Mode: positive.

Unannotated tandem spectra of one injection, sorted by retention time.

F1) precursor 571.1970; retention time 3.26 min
151.0392 <100> | 427.2246 <55> | 137.0601 <30> | 147.0452 <28> | 297.1130 <17> | 231.0638 <15> | 321.1091 <14> | 428.2245 <13> | 151.0767 <13> | 307.0970 <12> | 410.1989 <12> | 152.0419 <11> | 429.1299 <11> | 356.1482 <11> | 203.0710 <11> | 284.1054 <10> | 554.1888 <9> | 391.1176 <8> | 207.0659 <8> | 257.0847 <8> | 357.0735 <8> | 571.1964 <7> | 323.1151 <7> | 373.1491 <7> | 553.1816 <7> | 342.1069 <7> | 309.1155 <6> | 359.1319 <6> | 199.0358 <6> | 334.1218 <6> | 335.1159 <6> | 252.0761 <6> | 525.1946 <6> | 243.0875 <6> | 145.0649 <6> | 389.1487 <6>

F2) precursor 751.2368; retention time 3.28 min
395.1104 <100> | 379.1141 <47> | 396.1145 <22> | 227.0679 <10> | 751.2365 <10> | 380.1182 <8> | 151.0383 <7> | 749.2203 <6> | 361.2867 <5> | 397.1196 <5> | 604.3018 <4> | 173.0229 <4> | 393.2986 <2> | 137.0595 <2> | 339.1223 <2>

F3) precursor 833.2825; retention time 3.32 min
151.0403 <100> | 545.3113 <25> | 259.0978 <19> | 153.0545 <17> | 679.2103 <14> | 555.1677 <13> | 403.1196 <10> | 831.2634 <9> | 556.1612 <9> | 681.2352 <9> | 420.2277 <9> | 543.3128 <9> | 813.2484 <8> | 339.1172 <7> | 546.3099 <7> | 355.1131 <7> | 409.1273 <7> | 154.0553 <6> | 515.1708 <6> | 814.2484 <6> | 325.1064 <6> | 204.1001 <6> | 691.2177 <6> | 511.1631 <5> | 410.1267 <5> | 152.0425 <5> | 293.0810 <5> | 299.0924 <5> | 645.2092 <5> | 418.2541 <5> | 831.5103 <5> | 617.3276 <5>

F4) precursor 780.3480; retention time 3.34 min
634.3133 <100> | 635.3140 <49> | 208.0977 <22> | 616.2987 <19> | 147.0440 <17> | 151.0399 <8> | 636.3150 <8> | 780.3547 <7> | 777.2827 <5> | 410.1985 <5> | 617.3016 <5> | 467.2510 <4> | 279.1802 <4> | 209.1030 <4> | 637.3219 <4> | 622.0386 <4> | 778.2872 <4> | 634.2186 <3> | 751.2405 <3> | 484.2874 <3> | 426.2105 <3> | 152.0444 <2> | 140.0699 <2> | 719.2144 <2> | 711.2020 <2> | 396.1523 <2> | 632.2869 <2> | 277.1467 <2>

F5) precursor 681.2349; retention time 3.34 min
151.0392 <100> | 266.1032 <25> | 137.0601 <19> | 339.1286 <15> | 152.0423 <13> | 303.1699 <12> | 259.0969 <11> | 307.0952 <8> | 321.1136 <8> | 220.0982 <7> | 297.1102 <6> | 179.0674 <6> | 325.1119 <6> | 137.0230 <5> | 189.0543 <5> | 262.1076 <5> | 309.1170 <5> | 295.0959 <5> | 277.0872 <5> | 387.1203 <5> | 153.0527 <4> | 334.1045 <4> | 265.0833 <4> | 191.0736 <4> | 313.1139 <4> | 335.1300 <4> | 194.1150 <4> | 511.1836 <4> | 204.1020 <4> | 451.1599 <4> | 377.1599 <4> | 326.1116 <4> | 188.0733 <4> | 374.1189 <4> | 403.1518 <4> | 163.0790 <3>

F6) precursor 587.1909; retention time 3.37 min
151.0388 <100> | 283.0969 <32> | 255.1017 <22> | 584.1597 <18> | 407.1489 <18> | 152.0424 <7> | 284.1012 <6> | 256.1043 <5> | 585.1637 <5> | 408.1522 <5> | 195.0804 <5> | 227.1064 <4> | 389.1383 <3> | 558.0140 <3> | 223.0741 <3> | 362.1140 <3> | 463.1371 <2> | 240.0784 <2>

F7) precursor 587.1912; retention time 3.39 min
151.0387 <100> | 283.0959 <26> | 255.1031 <21> | 407.1482 <14> | 152.0417 <8> | 584.1622 <7> | 558.0148 <6> | 256.1075 <4> | 284.0986 <4> | 389.1349 <3> | 195.0800 <3> | 408.1545 <3> | 585.1660 <2> | 223.0726 <2>

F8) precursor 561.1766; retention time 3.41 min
151.0394 <100> | 559.3225 <13> | 137.0615 <13> | 152.0395 <7> | 391.1150 <7> | 559.2003 <6> | 365.1279 <6> | 441.2492 <6> | 363.1164 <6> | 515.1744 <6> | 391.1541 <5> | 257.0799 <5> | 364.1225 <5> | 341.0963 <5> | 219.0695 <5> | 558.1942 <5>

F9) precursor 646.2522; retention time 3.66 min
297.1121 <100> | 137.0597 <19> | 298.1154 <19> | 335.1277 <17> | 201.0913 <17> | 321.1124 <14> | 187.0755 <13> | 333.1129 <10> | 175.0751 <7> | 299.1259 <7> | 347.1277 <7> | 265.0857 <6> | 521.1956 <6> | 303.1020 <6> | 336.1305 <4> | 317.1178 <4> | 307.0968 <4> | 309.1127 <4> | 291.1013 <4> | 323.1270 <4> | 349.1445 <4> | 277.0865 <3> | 507.1818 <3> | 334.1168 <3> | 495.1781 <3> | 322.1157 <3> | 237.0908 <2> | 213.0912 <2> | 469.1653 <2> | 202.0935 <2> | 151.0753 <2> | 282.0895 <2> | 138.0628 <2> | 457.1634 <2>

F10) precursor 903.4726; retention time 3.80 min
903.4714 <100> | 151.0388 <13> | 168.0627 <3> | 703.2475 <3> | 120.0812 <3> | 901.3494 <2> | 413.2683 <2> | 259.0978 <2> | 347.1355 <2> | 631.3084 <2> | 101.0702 <2> | 525.1879 <2> | 138.0558 <2> | 131.0498 <2> | 283.0953 <2> | 901.2542 <2>

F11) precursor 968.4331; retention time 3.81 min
822.3970 <100> | 823.3997 <54> | 396.1805 <19> | 968.4330 <19> | 824.4040 <15> | 147.0436 <8> | 465.2397 <8> | 821.3808 <4> | 151.0387 <4> | 820.3820 <4> | 825.4067 <4> | 397.1820 <4> | 613.2944 <3> | 410.1985 <3> | 168.0652 <2> | 466.2403 <2> | 670.3478 <2> | 966.4194 <2>

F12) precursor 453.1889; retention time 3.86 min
453.1900 <100> | 436.3474 <16> | 437.3476 <12> | 171.1378 <10> | 137.0615 <9> | 135.0790 <8> | 251.1498 <6> | 149.0965 <6> | 133.1014 <6> | 404.1084 <6> | 374.1097 <6> | 151.0378 <5> | 175.1120 <5>

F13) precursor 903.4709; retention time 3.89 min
903.4716 <100> | 151.0385 <12> | 557.1669 <7> | 204.0883 <5> | 539.1718 <4> | 84.0807 <3> | 391.1454 <3> | 278.0893 <3> | 327.1747 <3>

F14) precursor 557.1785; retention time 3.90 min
557.1790 <100> | 171.1383 <17> | 151.0380 <11> | 137.0575 <7> | 313.1092 <7> | 391.1206 <5> | 555.2559 <4>

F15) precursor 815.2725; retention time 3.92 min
595.3475 <100> | 151.0396 <90> | 596.3505 <39> | 153.0554 <29> | 219.1756 <26> | 303.1700 <22> | 470.2672 <19> | 538.1604 <17> | 327.0854 <16> | 180.1010 <15> | 663.2143 <14> | 468.2520 <9> | 497.1615 <9> | 597.3561 <9> | 325.1078 <9> | 305.1850 <9> | 510.1741 <8> | 328.0881 <8> | 813.5233 <8> | 304.1756 <8> | 339.1216 <8> | 311.0904 <8> | 471.2552 <7> | 147.0440 <7> | 664.2209 <7> | 525.1471 <7> | 362.1170 <6> | 512.1753 <6> | 351.1248 <6> | 293.0904 <6> | 301.1070 <6> | 662.2120 <6> | 125.0520 <6> | 499.1767 <5> | 594.3441 <5> | 189.0592 <5>

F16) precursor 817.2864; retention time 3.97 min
151.0385 <100> | 153.0550 <100> | 497.1586 <51> | 595.3517 <24> | 662.2171 <21> | 663.2233 <17> | 498.1645 <17> | 259.0974 <17> | 301.1060 <17> | 499.1768 <15> | 303.1671 <13> | 539.1734 <12> | 664.2236 <12> | 596.3648 <9> | 137.0607 <8> | 180.1018 <8> | 363.1196 <7> | 154.0582 <7> | 152.0431 <7> | 470.2701 <7> | 510.1625 <6> | 327.0863 <6> | 471.2600 <6> | 311.0924 <6> | 219.1743 <6> | 325.1096 <6> | 538.1580 <6> | 339.1227 <5> | 665.2261 <5> | 362.1127 <5> | 817.2829 <5> | 181.1036 <5> | 815.2761 <5> | 147.0459 <5> | 321.0769 <5> | 666.2368 <5>

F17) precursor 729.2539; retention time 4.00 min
151.0393 <100> | 152.0426 <14> | 137.0589 <10> | 297.1102 <8> | 163.0387 <5> | 685.2465 <4> | 340.1318 <3> | 541.1861 <3> | 151.0736 <3> | 655.2056 <3> | 726.2762 <3> | 339.2598 <3> | 320.0943 <3> | 706.2320 <3> | 499.1815 <3> | 191.0655 <3> | 471.1709 <3> | 389.1296 <3> | 435.1412 <3>

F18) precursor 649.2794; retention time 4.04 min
137.0594 <100> | 151.0753 <69> | 297.1104 <50> | 298.1150 <48> | 309.1127 <41> | 335.1299 <39> | 203.1056 <35> | 457.1626 <34> | 321.1151 <34> | 649.2837 <29> | 445.1665 <26> | 322.1183 <24> | 205.1215 <24> | 323.1266 <23> | 308.1024 <23> | 458.1715 <20> | 187.0763 <20> | 177.0914 <19> | 217.1212 <19> | 336.1272 <19> | 277.0848 <18> | 151.0385 <16> | 201.0924 <16> | 283.0955 <15> | 310.1140 <14> | 138.0631 <14> | 291.1061 <13> | 442.1438 <13> | 425.1394 <13> | 145.0615 <12> | 171.0821 <12> | 173.0962 <11> | 341.1776 <11> | 188.0831 <11> | 307.0970 <11> | 265.0841 <11>

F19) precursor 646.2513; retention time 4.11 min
297.1118 <100> | 137.0595 <41> | 187.0750 <40> | 335.1277 <38> | 333.1129 <35> | 201.0905 <33> | 298.1160 <25> | 321.1133 <23> | 175.0751 <16> | 347.1296 <14> | 521.1953 <13> | 303.1017 <13> | 299.1253 <12> | 309.1118 <11> | 307.0972 <10> | 317.1161 <10> | 291.1033 <9> | 202.0947 <9> | 437.1966 <8> | 323.1272 <8> | 265.0871 <7> | 336.1302 <7> | 495.1782 <7> | 277.0834 <7> | 507.1774 <7> | 349.1432 <7> | 151.0748 <6> | 522.1982 <6> | 188.0776 <6> | 469.1679 <6> | 334.1185 <6> | 348.1290 <6> | 322.1140 <5> | 177.0900 <5> | 359.1267 <5> | 438.1981 <5>

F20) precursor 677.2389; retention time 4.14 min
151.0393 <100> | 325.1068 <52> | 293.0822 <46> | 137.0606 <38> | 677.2304 <26> | 351.1222 <23> | 526.1969 <20> | 319.0966 <18> | 337.1425 <17> | 323.1291 <15> | 294.0858 <14> | 152.0401 <13> | 259.0946 <13> | 527.1993 <13> | 326.1107 <12> | 675.2244 <11> | 297.1168 <11> | 437.1938 <11> | 499.1725 <11> | 189.0552 <10> | 320.0985 <9> | 265.0869 <9> | 307.0952 <9> | 363.1187 <8> | 163.0829 <7> | 291.0993 <6> | 191.0694 <6> | 175.0731 <6> | 659.2233 <6> | 474.1285 <6> | 323.0870 <6> | 339.1243 <6> | 375.1183 <6> | 151.0735 <6> | 327.1206 <6> | 339.1607 <5>

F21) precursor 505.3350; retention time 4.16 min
505.3337 <100> | 503.3694 <22> | 203.1054 <3> | 147.0424 <3>

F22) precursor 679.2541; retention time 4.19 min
351.1569 <100> | 137.0596 <49> | 151.0389 <32> | 364.1295 <29> | 352.1598 <20> | 348.1490 <18> | 159.0421 <17> | 527.2059 <14> | 525.1909 <14> | 385.1320 <12> | 526.1978 <11> | 367.1226 <11> | 362.1147 <10> | 205.1227 <8> | 403.1465 <8> | 297.1131 <8> | 153.0549 <8> | 363.1201 <8> | 524.1822 <7> | 401.1378 <7> | 191.0696 <7> | 337.1433 <7> | 677.2374 <7> | 348.6508 <7> | 325.1067 <7> | 365.1359 <7> | 213.0883 <6> | 679.2493 <6> | 293.0810 <6> | 261.0964 <5> | 339.1243 <5> | 138.0629 <5> | 252.0909 <5> | 259.0971 <5> | 163.0763 <4> | 528.2091 <4>

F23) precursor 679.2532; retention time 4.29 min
151.0389 <100> | 364.1306 <98> | 137.0596 <88> | 527.2047 <46> | 297.1121 <38> | 325.1069 <31> | 153.0542 <31> | 191.0700 <29> | 526.2002 <26> | 293.0805 <25> | 365.1357 <23> | 528.2094 <22> | 525.1908 <22> | 363.1229 <21> | 163.0747 <20> | 131.0489 <18> | 362.1151 <18> | 159.0444 <16> | 311.1286 <16> | 357.1317 <14> | 259.0967 <14> | 339.1223 <13> | 524.1825 <13> | 152.0424 <12> | 138.0637 <12> | 679.2468 <12> | 401.1364 <12> | 351.1208 <12> | 511.1765 <12> | 233.0816 <11> | 151.0756 <10> | 175.0749 <10> | 337.1082 <9> | 265.0882 <9> | 677.2347 <8> | 125.0589 <8>

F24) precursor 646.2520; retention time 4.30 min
297.1117 <100> | 201.0905 <61> | 187.0754 <43> | 333.1133 <37> | 137.0595 <35> | 321.1115 <26> | 335.1253 <23> | 298.1172 <22> | 347.1262 <19> | 521.1934 <17> | 175.0747 <17> | 299.1270 <15> | 291.1002 <14> | 265.0858 <14> | 334.1157 <10> | 303.1019 <10> | 202.0940 <10> | 507.1802 <8> | 317.1189 <8> | 361.1442 <8> | 336.1301 <8> | 307.0948 <7> | 322.1172 <7> | 349.1459 <7> | 345.1115 <7> | 644.0073 <7> | 522.2046 <7> | 323.1335 <6> | 177.0924 <6> | 469.1606 <6> | 457.1597 <6> | 309.1107 <5> | 489.1653 <5> | 348.1334 <5> | 188.0785 <5> | 277.0880 <5>

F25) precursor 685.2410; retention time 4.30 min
357.1331 <100> | 233.0809 <83> | 311.1278 <64> | 151.0753 <52> | 203.1069 <45> | 327.1580 <33> | 685.2421 <29> | 137.0587 <23> | 358.1373 <21> | 189.0915 <17> | 312.1323 <16> | 205.1247 <15> | 234.0833 <14> | 151.0410 <14> | 205.0834 <12> | 329.1423 <12> | 328.1590 <11> | 281.1165 <8> | 204.1111 <7> | 165.0931 <6> | 187.0768 <5> | 235.0900 <5> | 339.1222 <4> | 311.0927 <4> | 152.0409 <3> | 152.0774 <3> | 298.1229 <3> | 341.1749 <3> | 355.1163 <3> | 157.0634 <3> | 359.1428 <3> | 195.0652 <3> | 284.1021 <3> | 138.0607 <3> | 215.0696 <3> | 171.0820 <3>

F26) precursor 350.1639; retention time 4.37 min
137.0599 <100> | 175.1124 <45> | 160.9915 <41> | 133.0646 <29> | 179.0017 <28> | 316.0627 <19> | 197.0111 <17> | 298.0523 <14> | 203.0825 <11> | 159.0405 <10> | 207.1374 <10> | 147.9830 <10> | 123.0437 <9> | 147.1167 <9> | 262.0522 <9> | 266.0852 <8> | 138.0636 <8> | 334.0721 <8> | 284.0929 <7> | 165.9928 <6> | 176.1156 <6> | 194.0775 <5> | 105.0698 <4> | 283.0285 <4> | 248.0718 <4> | 299.0551 <4> | 151.0747 <4> | 160.0290 <4> | 161.9968 <4> | 330.0407 <4> | 301.0367 <4> | 230.0609 <4> | 193.9878 <3> | 151.0223 <3> | 215.0269 <3> | 157.1026 <3>

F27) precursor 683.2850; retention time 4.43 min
357.1331 <100> | 233.0808 <71> | 311.1295 <68> | 151.0757 <55> | 327.1590 <54> | 203.1059 <36> | 137.0591 <30> | 358.1387 <24> | 312.1297 <22> | 151.0386 <17> | 328.1639 <13> | 281.1194 <12> | 234.0827 <12> | 189.0904 <11> | 329.1439 <9> | 138.0623 <8> | 152.0802 <8> | 205.0860 <6> | 339.1203 <5> | 204.1122 <5> | 529.1886 <4> | 157.0618 <4> | 152.0399 <4> | 307.0961 <4> | 177.0937 <3> | 205.1217 <3> | 145.0655 <3> | 313.1497 <3> | 173.0567 <3> | 336.1286 <3> | 159.0806 <3> | 330.1476 <3> | 188.0857 <3> | 297.1054 <3> | 201.0922 <3> | 165.0896 <3>

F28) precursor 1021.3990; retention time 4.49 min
151.0387 <100> | 497.1572 <21> | 138.0557 <17> | 137.0611 <17> | 337.1456 <17> | 681.2260 <14> | 259.0947 <13> | 168.0648 <12> | 483.1802 <12> | 499.1744 <11> | 205.1221 <9> | 498.1594 <8> | 126.0566 <8> | 292.1035 <8> | 349.1062 <8> | 186.0782 <8> | 204.0874 <8> | 217.1219 <7> | 221.1163 <7> | 869.3465 <7> | 1004.3922 <7> | 274.0934 <7> | 339.1518 <6> | 1021.4001 <6> | 327.1552 <6> | 527.1636 <6> | 870.3522 <6> | 260.1026 <6> | 283.0938 <6> | 528.1844 <5> | 515.1793 <5> | 151.0782 <5> | 366.1519 <5> | 175.0771 <5> | 1003.3790 <5> | 347.1251 <5>

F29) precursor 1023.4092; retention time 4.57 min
151.0392 <100> | 497.1598 <65> | 137.0594 <25> | 259.0955 <21> | 498.1640 <18> | 204.0867 <16> | 138.0555 <14> | 205.1220 <14> | 152.0424 <14> | 872.3622 <12> | 1005.4036 <11> | 363.1560 <11> | 871.3658 <9> | 366.1410 <9> | 391.1202 <8> | 689.2372 <8> | 325.1106 <8> | 274.0916 <8> | 681.2414 <8> | 165.0873 <7> | 515.1765 <7> | 287.1308 <7> | 869.3533 <7> | 1023.4224 <7> | 881.3430 <7> | 1004.3949 <6> | 516.1839 <6> | 135.0462 <6> | 147.0429 <6> | 187.0781 <6> | 855.3667 <5> | 1006.4178 <5> | 529.1965 <5> | 678.2534 <5> | 339.1641 <5> | 528.1707 <5>

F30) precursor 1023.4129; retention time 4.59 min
151.0386 <100> | 497.1591 <48> | 259.0982 <17> | 499.1626 <13> | 138.0580 <11> | 871.3668 <11> | 363.1592 <11> | 137.0584 <10> | 152.0423 <9> | 498.1618 <8> | 274.0942 <7> | 168.0621 <7> | 483.1827 <7> | 165.0917 <7> | 207.1341 <7> | 1005.4164 <7> | 872.3694 <7> | 391.1160 <6> | 204.0880 <6> | 689.2516 <6> | 260.1083 <6> | 284.1616 <6> | 327.1575 <6> | 1023.4210 <6> | 241.0892 <6> | 329.1130 <5> | 255.1051 <5> | 364.1561 <5> | 1006.3869 <5> | 557.1748 <5> | 513.1512 <5> | 144.0647 <5> | 217.1173 <5> | 489.2295 <5> | 663.2413 <4> | 205.1213 <4>

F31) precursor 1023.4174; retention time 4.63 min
151.0389 <100> | 137.0598 <20> | 138.0565 <17> | 259.0979 <16> | 497.1630 <15> | 152.0402 <13> | 151.0759 <13> | 204.0880 <13> | 274.0928 <12> | 363.1542 <11> | 871.3740 <11> | 203.1089 <10> | 366.1402 <9> | 359.1290 <9> | 527.1674 <9> | 307.0965 <8> | 292.1048 <8> | 153.0428 <7> | 120.0820 <7> | 355.1354 <7> | 1021.3932 <6> | 383.1866 <6> | 311.1688 <6> | 84.0454 <6> | 499.1669 <6> | 872.3669 <6> | 327.1568 <5> | 207.1364 <5> | 529.1913 <5> | 1005.4106 <5>

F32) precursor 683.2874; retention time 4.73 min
321.0759 <100> | 353.1027 <65> | 151.0385 <24> | 322.0829 <22> | 354.1066 <13> | 205.1221 <12> | 137.0591 <9> | 683.2856 <8> | 175.1114 <8> | 323.0866 <7> | 339.1613 <6> | 293.0822 <6> | 273.1140 <5> | 233.0809 <5> | 135.0441 <5> | 297.1151 <5> | 325.1069 <5> | 340.1008 <4> | 189.1277 <4> | 165.0888 <4> | 159.0773 <4> | 665.2673 <4>

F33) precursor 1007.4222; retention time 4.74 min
151.0399 <100> | 483.1800 <50> | 137.0613 <25> | 205.1250 <17> | 484.1830 <17> | 349.1426 <16> | 259.0973 <12> | 341.1732 <11> | 339.1562 <10> | 138.0579 <10> | 350.1466 <8> | 274.0933 <7> | 203.1060 <7> | 991.4265 <7> | 285.1117 <7> | 152.0419 <6> | 217.1190 <6> | 311.1736 <6> | 475.2147 <6> | 1007.4100 <6> | 513.2171 <6> | 309.1114 <5> | 339.1172 <5> | 286.3105 <5> | 347.1072 <5> | 187.0791 <5> | 260.0985 <5> | 359.1349 <5> | 885.3748 <5> | 325.1123 <4> | 135.0453 <4> | 183.1485 <4>

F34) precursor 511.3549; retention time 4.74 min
384.2538 <100> | 385.2566 <29> | 509.3381 <10> | 328.1913 <10> | 219.1742 <9> | 386.2584 <4> | 168.1022 <3> | 126.0921 <3>

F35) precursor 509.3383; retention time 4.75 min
384.2530 <100> | 385.2571 <23> | 509.3376 <12> | 328.1920 <9> | 386.2596 <4> | 126.0907 <3> | 219.1770 <3> | 203.1059 <3> | 171.0811 <3> | 329.1952 <3> | 137.0595 <2>

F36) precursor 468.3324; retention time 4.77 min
190.0708 <100> | 126.0550 <87> | 144.0647 <37> | 172.0596 <29> | 149.0954 <24> | 191.0729 <15> | 189.1263 <13> | 127.0596 <8> | 173.0636 <7> | 109.1024 <6> | 155.0110 <6> | 95.0865 <6> | 466.3299 <5> | 150.0988 <5> | 190.1232 <4> | 104.1070 <4> | 188.0899 <4> | 125.0019 <4> | 309.2586 <4> | 98.0597 <4> | 137.0582 <3> | 429.1277 <3> | 130.0485 <3>

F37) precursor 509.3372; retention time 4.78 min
384.2537 <100> | 385.2563 <29> | 509.3387 <14> | 328.1893 <8> | 126.0915 <3> | 383.2468 <3>

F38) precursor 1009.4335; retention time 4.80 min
151.0393 <100> | 483.1822 <33> | 137.0593 <27> | 205.1205 <27> | 259.0958 <24> | 337.1458 <24> | 1007.4175 <21> | 152.0414 <20> | 349.1447 <19> | 341.1765 <12> | 501.1913 <10> | 513.1873 <10> | 215.1054 <10> | 338.1483 <9> | 350.1500 <9> | 484.1932 <9> | 361.1422 <9> | 325.1039 <8> | 138.0601 <8> | 292.1022 <8> | 175.1174 <8> | 347.1284 <8> | 204.0840 <7> | 151.0758 <7> | 377.1381 <6> | 213.0889 <6> | 120.0800 <6> | 1009.4403 <6> | 342.1746 <6> | 165.0912 <5> | 359.1385 <5> | 217.1212 <5> | 335.1272 <5> | 260.0944 <5> | 323.1329 <5>

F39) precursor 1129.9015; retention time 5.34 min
359.2958 <100> | 360.2988 <28> | 341.2844 <15> | 323.2747 <7> | 361.3010 <4> | 149.1328 <4> | 195.1398 <4> | 223.1692 <4> | 177.1650 <4> | 249.1838 <3> | 263.2043 <3> | 245.2275 <3> | 237.1860 <2> | 163.1469 <2> | 169.1232 <2> | 209.1540 <2> | 342.2884 <2> | 181.1214 <2> | 191.1803 <2> | 277.2182 <2>

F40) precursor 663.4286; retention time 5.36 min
663.4286 <100> | 229.1537 <18> | 622.0294 <6> | 151.0357 <5> | 117.9600 <4> | 230.1573 <3> | 307.0922 <3>
